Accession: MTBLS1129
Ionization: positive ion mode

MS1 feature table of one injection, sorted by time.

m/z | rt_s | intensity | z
810.582 | 156 | 5.0e3 | 2
713.082 | 156 | 4.9e3 | -
899.060 | 156 | 4.5e3 | -
684.490 | 156 | 4.5e3 | -
721.065 | 156 | 4.4e3 | -
552.288 | 156 | 4.2e3 | 3
587.184 | 156 | 4.1e3 | -
998.495 | 156 | 4.1e3 | -
587.067 | 156 | 4.1e3 | -
671.346 | 156 | 4.1e3 | -
832.418 | 156 | 4.1e3 | -
836.907 | 156 | 3.9e3 | 3
789.071 | 156 | 3.9e3 | -
626.448 | 156 | 3.9e3 | -
684.775 | 156 | 3.6e3 | -
628.326 | 156 | 3.5e3 | -
749.386 | 157 | 1.5e4 | -
642.477 | 157 | 1.5e4 | -
695.212 | 157 | 1.2e4 | -
749.725 | 157 | 9.5e3 | -
841.075 | 157 | 8.2e3 | -
782.578 | 157 | 8.1e3 | -
562.297 | 157 | 8.0e3 | -
950.488 | 157 | 7.0e3 | -
562.173 | 157 | 6.7e3 | 2
562.422 | 157 | 6.6e3 | -
642.913 | 157 | 6.5e3 | -
642.198 | 157 | 5.9e3 | -
749.056 | 157 | 5.4e3 | -
552.512 | 157 | 5.4e3 | -
236.999 | 157 | 5.2e3 | -
720.918 | 157 | 4.7e3 | -
898.869 | 157 | 4.0e3 | -
720.634 | 157 | 3.6e3 | -
652.805 | 157 | 3.5e3 | -
410.832 | 157 | 4.2e3 | -
609.277 | 157 | 7.8e3 | 2
401.228 | 157 | 5.9e3 | 3
548.680 | 157 | 4.3e3 | -
419.168 | 157 | 3.6e3 | -
456.844 | 158 | 1.1e4 | -
456.649 | 158 | 9.0e3 | -
457.052 | 158 | 7.7e3 | -
574.497 | 158 | 7.6e3 | -
574.698 | 158 | 6.9e3 | -
574.292 | 158 | 5.4e3 | -
634.309 | 158 | 4.4e3 | 2
593.059 | 158 | 1.3e4 | -
570.803 | 158 | 6.0e3 | -
677.206 | 158 | 5.0e3 | 1
574.893 | 158 | 4.9e3 | -
570.559 | 158 | 4.8e3 | 2
457.251 | 158 | 3.9e3 | -
677.638 | 158 | 2.0e4 | -
677.499 | 158 | 2.0e4 | -
677.351 | 158 | 1.5e4 | -
677.783 | 158 | 1.3e4 | -
790.240 | 158 | 1.3e4 | 3
790.080 | 158 | 1.1e4 | 3
677.926 | 158 | 7.6e3 | -
593.187 | 158 | 7.3e3 | -
733.843 | 158 | 6.7e3 | 2
789.909 | 158 | 5.1e3 | -
502.215 | 158 | 4.9e3 | 3
948.285 | 158 | 4.4e3 | -
948.088 | 158 | 3.8e3 | -
487.999 | 159 | 4.2e3 | 2
678.069 | 159 | 4.1e3 | -
177.138 | 159 | 3.7e3 | -
390.803 | 159 | 8.5e3 | -
390.606 | 159 | 7.6e3 | -
231.910 | 159 | 5.7e3 | -
488.251 | 159 | 4.6e3 | -
409.181 | 160 | 5.8e3 | -
362.242 | 160 | 4.6e3 | -
168.024 | 160 | 4.4e3 | -
594.507 | 160 | 3.9e3 | -
371.228 | 160 | 2.2e4 | 1
593.906 | 160 | 1.6e4 | -
594.106 | 160 | 1.3e4 | -
593.706 | 160 | 1.0e4 | -
706.085 | 160 | 7.1e3 | -
742.131 | 160 | 6.4e3 | 2
571.101 | 160 | 6.3e3 | -
495.094 | 160 | 6.1e3 | -
705.935 | 160 | 5.8e3 | -
494.924 | 160 | 4.6e3 | 3
571.297 | 160 | 4.5e3 | -
741.879 | 160 | 3.7e3 | 2
571.502 | 160 | 3.5e3 | -
255.945 | 160 | 1.3e4 | -
667.094 | 160 | 1.3e4 | -
706.228 | 160 | 7.0e3 | -
706.369 | 160 | 5.9e3 | -
823.590 | 160 | 5.2e3 | 2
823.425 | 160 | 4.2e3 | -
617.950 | 160 | 4.1e3 | -
706.513 | 160 | 4.0e3 | -
618.078 | 160 | 3.9e3 | -
666.838 | 161 | 8.6e3 | 2
